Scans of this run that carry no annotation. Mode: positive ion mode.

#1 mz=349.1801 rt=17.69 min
m/z;I
143.0513;158
185.0614;999
186.0646;102
187.0560;43

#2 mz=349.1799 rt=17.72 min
m/z;I
143.0513;166
185.0616;999
186.0648;120
187.0562;48

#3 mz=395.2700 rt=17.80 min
m/z;I
111.0438;46
119.0848;999
129.0536;23
133.0639;62
135.0792;126
199.1102;21
207.0998;58
263.1250;125
395.2739;444

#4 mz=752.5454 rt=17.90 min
m/z;I
120.9648;60
133.0849;190
201.1120;48
307.2607;384
309.2760;999
310.2771;195
712.3522;56

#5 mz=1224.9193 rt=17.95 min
m/z;I
89.0593;36
92.0359;51
95.0851;156
97.1007;47
109.1009;44
123.1162;23
133.1001;27
265.3209;24
307.2602;102
308.2668;29
309.2759;999
310.2798;200
591.6219;28
671.1517;30
1058.9525;31

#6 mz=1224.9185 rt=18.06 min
m/z;I
89.0596;30
95.0850;102
97.1009;31
109.1003;30
115.9314;24
120.9130;22
121.1005;28
307.2626;28
309.2762;999
310.2786;309
395.9604;24
919.9470;30

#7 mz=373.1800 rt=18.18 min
m/z;I
111.0435;42
129.0536;72
139.0200;177
147.0637;51
149.0947;60
153.0356;87
155.0146;45
161.0945;49
162.1022;43
177.0892;113
178.0961;61
179.1051;126
193.0665;44
195.0821;999
196.0858;156
197.0778;48
209.0609;64
210.0685;58
211.0768;287
319.1333;178
358.1925;653
373.1793;706

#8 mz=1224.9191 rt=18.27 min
m/z;I
89.0596;42
92.0450;34
95.0851;127
97.1005;36
99.0433;22
109.1005;34
123.1160;25
135.1152;30
149.1311;25
307.2589;32
309.2759;999
310.2801;242
311.2830;33
387.9526;25
595.3463;25
935.3281;25
1108.2231;24
1172.2103;34

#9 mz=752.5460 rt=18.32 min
m/z;I
133.0847;146
307.2601;292
309.2762;999
310.2784;191
443.3078;36
539.4477;34

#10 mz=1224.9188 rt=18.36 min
m/z;I
89.0595;30
92.0452;53
92.9229;25
93.0698;31
95.0851;134
97.1009;44
109.1007;44
121.1003;36
307.2604;34
309.2757;999
310.2800;244
426.4213;26
429.0796;24
525.0334;25
622.6547;28
721.9909;28
862.0920;27

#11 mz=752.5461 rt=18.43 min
m/z;I
105.0696;38
109.1005;134
121.0997;47
133.0847;132
133.1001;36
307.2606;252
308.2628;50
309.2401;100
309.2756;999
310.2789;174
506.9695;39

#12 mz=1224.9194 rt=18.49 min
m/z;I
89.0595;37
93.0695;35
95.0852;103
97.1010;36
123.1161;31
225.8497;27
309.2757;999
310.2800;339
579.3834;29
1130.1294;32

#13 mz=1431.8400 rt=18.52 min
m/z;I
120.9652;999
135.1163;47
164.0066;759
234.1274;44
483.6562;51
563.4987;466
564.5015;180
585.4817;318

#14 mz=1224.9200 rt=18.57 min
m/z;I
86.9005;21
89.0594;31
95.0851;124
97.1014;25
109.1008;41
243.0673;22
307.2590;56
309.2757;999
310.2791;321
432.3178;24
514.2586;25

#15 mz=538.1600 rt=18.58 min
m/z;I
73.0470;88
91.0571;426
149.0438;98
167.0539;666
168.0552;98
169.0506;90
225.0408;85
239.0932;104
264.2663;28
281.0486;73
299.0588;999
300.0595;377
301.0562;304
302.0564;30
344.9735;190
345.9732;82
346.9704;88
359.0242;66
360.0277;26

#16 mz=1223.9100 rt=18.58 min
m/z;I
95.0853;138
97.1008;24
109.1008;50
307.2601;95
309.2759;999
310.2797;148

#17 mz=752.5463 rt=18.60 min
m/z;I
107.0850;45
109.1003;176
120.9660;39
133.0845;90
135.1162;49
149.1315;49
164.0069;41
215.8071;41
307.2601;460
308.2635;59
309.2756;999
310.2783;332
517.5715;45

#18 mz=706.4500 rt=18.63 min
m/z;I
209.1151;80
233.2234;27
237.1098;550
238.1137;88
239.2347;90
293.1718;274
294.1753;25
294.2755;60
307.2600;53
309.2754;95
313.2697;48
323.1827;25
325.2714;40
379.2441;49
559.2845;51
563.4985;999
564.5019;597
565.5052;139
615.3499;144
616.3478;55
671.4080;77
672.4132;46

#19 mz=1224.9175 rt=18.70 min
m/z;I
95.0851;105
109.1005;33
116.9343;26
121.0997;37
127.8532;24
136.1276;23
309.2760;999
310.2788;282
390.8615;25
603.6913;28
972.5775;34

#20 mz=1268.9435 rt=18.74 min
m/z;I
92.0450;220
95.0851;85
154.1786;44
273.1550;49
309.2758;999
310.2794;187
401.4263;43
416.2403;56
985.0194;61

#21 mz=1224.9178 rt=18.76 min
m/z;I
92.0371;154
95.0852;46
97.1008;46
109.1008;30
171.8111;27
192.8913;31
232.8490;27
309.2762;999
310.2792;154
399.7096;32
454.0007;30
497.1866;32
503.3154;37
1087.2925;33

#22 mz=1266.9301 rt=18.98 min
m/z;I
92.0357;69
95.0852;193
109.1010;46
159.1162;36
233.8165;39
307.2583;196
309.2761;999
310.2784;180
467.3423;45
609.1181;45
613.9763;42
697.7589;56
1067.5251;47
1126.6715;55

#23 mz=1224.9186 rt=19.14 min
m/z;I
92.0372;117
92.0585;21
93.0689;27
95.0853;119
97.1006;28
107.0844;27
109.1006;23
228.1690;24
297.7039;25
307.2617;24
309.2761;999
310.2785;180
402.1543;27
1133.3480;27

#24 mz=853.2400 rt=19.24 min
m/z;I
73.0469;120
91.0571;999
167.0545;213
171.0176;46
180.8202;51
184.1764;47
223.0608;71
225.0403;114
227.0194;66
285.0070;478
286.0078;228
289.1775;56
299.0588;447
300.0589;220
301.0544;64
355.0651;66
357.0615;92
359.0251;109
360.0255;126
361.0219;84
472.0640;63
775.7874;69

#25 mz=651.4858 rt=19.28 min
m/z;I
95.0854;186
109.1002;33
123.1162;35
133.0848;112
135.1153;27
149.1311;26
206.7709;26
283.2603;999
284.2624;205
307.2607;227
308.2651;48
309.2755;56
462.8559;28
508.5770;33
518.3831;31

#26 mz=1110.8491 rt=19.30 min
m/z;I
92.0441;297
95.0854;126
130.1206;53
159.9463;62
236.8802;57
283.2607;999
284.2631;135
285.2677;72
309.2758;508
698.3190;58

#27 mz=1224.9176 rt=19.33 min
m/z;I
89.0587;34
95.0852;108
121.1005;27
162.1311;33
296.3455;29
309.2757;999
310.2789;212
379.1490;30
558.9166;34
689.3958;32
863.9474;31
1206.7358;39

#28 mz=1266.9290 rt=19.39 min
m/z;I
92.0375;120
95.0853;68
109.1002;40
268.0893;36
276.7516;36
307.2605;203
308.2645;39
309.2760;999
310.2785;222
657.0161;46
752.2377;53
1168.0239;47

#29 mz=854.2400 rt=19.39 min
m/z;I
73.0469;189
91.0572;999
93.0539;53
137.9481;40
167.0539;254
223.0613;68
225.0416;81
285.0066;457
286.0076;196
287.0047;151
288.0084;47
299.0585;229
300.0602;82
301.0558;229
302.0576;61
303.0172;47
324.9718;39
357.0651;41
359.0238;157
360.0251;67
361.0240;145
758.5391;46

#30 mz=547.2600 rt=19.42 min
m/z;I
194.0256;429
195.0818;149
199.1096;98
235.1461;119
243.0988;62
250.0880;251
263.1259;999
264.1288;157
280.0980;216
310.0535;761
311.0562;123
335.1520;223
359.1082;89
388.0996;537
389.1024;160
400.1353;228
401.1420;75
415.1741;105
444.1624;748
445.1655;202
456.1957;189
474.1712;193

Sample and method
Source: Theonella swinhoei
MS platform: Q Exactive
Sample: strain: yellow chemotype
Project: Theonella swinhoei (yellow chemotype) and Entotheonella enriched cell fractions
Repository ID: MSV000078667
